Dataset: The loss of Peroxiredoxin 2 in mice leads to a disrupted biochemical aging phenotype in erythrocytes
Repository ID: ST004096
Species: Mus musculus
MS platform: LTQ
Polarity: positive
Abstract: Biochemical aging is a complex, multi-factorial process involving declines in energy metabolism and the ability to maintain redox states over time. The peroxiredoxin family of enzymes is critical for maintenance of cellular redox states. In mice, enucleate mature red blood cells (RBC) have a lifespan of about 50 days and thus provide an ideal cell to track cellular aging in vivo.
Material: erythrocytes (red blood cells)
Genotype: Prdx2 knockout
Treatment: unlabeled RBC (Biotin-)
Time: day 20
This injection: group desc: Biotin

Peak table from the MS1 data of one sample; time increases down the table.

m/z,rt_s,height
118.1,294,1.8e4
291.2,294,1.7e4
201.0,295,8.9e4
249.9,295,6.9e4
409.2,295,4.0e4
284.1,295,3.4e4
286.1,295,2.6e4
222.3,295,2.0e4
760.8,295,1.3e4
698.1,295,1.3e4
584.6,295,1.2e4
640.9,295,1.1e4
247.1,295,3.5e4
249.2,295,3.2e4
526.3,295,2.4e4
488.2,295,2.2e4
574.2,295,2.2e4
720.5,295,1.4e4
682.2,295,1.1e4
575.5,295,1.1e4
262.0,296,5.5e4
267.2,296,3.7e4
510.1,296,1.6e4
743.3,296,1.1e4
304.2,296,6.9e4
498.2,296,6.0e4
503.3,296,5.1e4
904.0,296,3.7e4
632.6,296,1.5e4
835.4,296,1.3e4
764.3,296,1.2e4
547.4,296,8.6e4
332.1,296,5.7e4
333.1,296,2.6e4
481.0,296,2.1e4
435.8,296,1.8e4
688.9,296,1.6e4
356.1,297,6.5e4
586.2,297,5.5e4
591.4,297,5.4e4
403.1,297,4.6e4
357.1,297,3.1e4
408.3,297,2.5e4
386.2,297,2.4e4
339.2,297,2.1e4
589.2,297,1.5e4
341.2,297,1.5e4
275.0,297,1.5e4
638.2,297,1.2e4
684.2,297,1.1e4
399.2,297,4.5e4
518.2,297,3.6e4
635.4,297,3.1e4
519.2,297,2.0e4
662.2,297,1.8e4
444.1,297,1.7e4
336.4,297,1.7e4
369.3,297,1.2e4
948.1,297,1.1e4
296.2,298,2.7e4
903.5,298,1.1e4
348.0,298,6.0e4
389.1,298,4.4e4
352.3,298,3.8e4
351.2,298,3.1e4
331.1,298,3.0e4
353.4,298,2.7e4
349.2,298,2.6e4
826.1,298,1.9e4
473.4,298,1.5e4
453.1,298,1.4e4
620.3,298,1.3e4
572.2,298,1.2e4
744.9,298,1.1e4
370.3,299,4.0e4
607.4,299,1.7e4
648.2,299,1.7e4
128.3,299,1.6e4
527.8,299,1.3e4
520.1,299,1.2e4
576.3,299,3.7e4
323.4,299,2.4e4
706.4,299,1.9e4
505.4,300,3.0e4
522.1,300,2.7e4
500.3,300,2.3e4
436.0,300,1.7e4
311.2,300,5.9e4
329.2,300,3.9e4
676.3,300,2.3e4
592.3,300,1.5e4
404.6,300,1.3e4
521.1,300,1.2e4
464.0,301,5.8e4
464.9,301,3.8e4
465.9,301,2.5e4
466.9,301,1.8e4
467.9,301,1.8e4
702.3,301,1.6e4
617.3,301,1.6e4
469.2,301,1.4e4
512.3,301,3.2e4
463.2,301,3.1e4
309.2,301,2.5e4
450.2,301,1.6e4
432.2,301,3.9e4
437.3,301,3.0e4
538.1,301,1.7e4
638.3,301,1.4e4
429.1,301,1.4e4
595.4,301,1.3e4
411.9,302,5.9e4
810.3,302,5.7e4
806.5,302,2.0e4
336.2,302,1.9e4
679.5,302,1.5e4
808.2,302,1.3e4
430.2,302,1.1e4
253.2,302,7.1e4
240.1,302,3.4e4
647.0,302,1.3e4
690.3,303,8.4e4
243.2,303,6.0e4
160.3,303,2.9e4
570.9,303,2.7e4
714.4,303,2.1e4
529.2,303,1.9e4
571.7,303,1.8e4
646.2,303,1.5e4
610.3,303,1.3e4
644.3,303,3.7e4
688.2,303,2.7e4
446.4,303,2.4e4
497.4,303,1.8e4
692.5,303,1.7e4
341.3,303,1.7e4
552.1,303,1.4e4
550.3,303,1.3e4
483.3,303,1.2e4
712.2,303,1.2e4
539.1,303,1.1e4
643.4,303,1.1e4
605.4,303,7.9e4
263.2,303,7.3e4
561.4,303,6.9e4
600.3,303,6.3e4
326.4,303,6.1e4
649.4,303,6.1e4
686.5,303,5.1e4
556.3,303,4.1e4
281.2,303,3.1e4
670.7,303,2.7e4
422.2,303,2.4e4
456.1,303,2.1e4
541.5,303,1.9e4
386.3,303,1.7e4
829.5,303,1.6e4
582.1,303,1.4e4
519.5,303,1.4e4
639.9,303,1.4e4
666.3,303,1.3e4
486.4,303,1.1e4
660.7,303,1.1e4
214.3,304,6.9e4
545.6,304,3.9e4
687.3,304,3.6e4
717.8,304,3.3e4
383.3,304,3.3e4
384.3,304,3.3e4
514.3,304,2.1e4
590.3,304,1.7e4
555.2,304,1.5e4
684.1,304,1.3e4
299.3,304,4.8e4
221.1,304,3.6e4
546.5,304,2.8e4
515.2,304,1.2e4
454.0,305,8.1e4
287.1,305,4.2e4
235.1,305,3.4e4
308.2,305,2.8e4
390.3,305,2.7e4
740.9,305,1.6e4
472.1,305,1.4e4
557.1,305,1.3e4
583.1,305,1.1e4
708.6,305,2.1e4
446.1,305,7.1e4
528.2,305,6.4e4
716.1,305,4.3e4
222.1,305,2.0e4
544.1,305,2.0e4
502.4,305,1.9e4
726.7,305,1.9e4
577.6,305,1.9e4
630.0,305,1.9e4
371.3,305,1.8e4
509.7,305,1.5e4
496.0,305,1.4e4
453.2,306,8.4e4
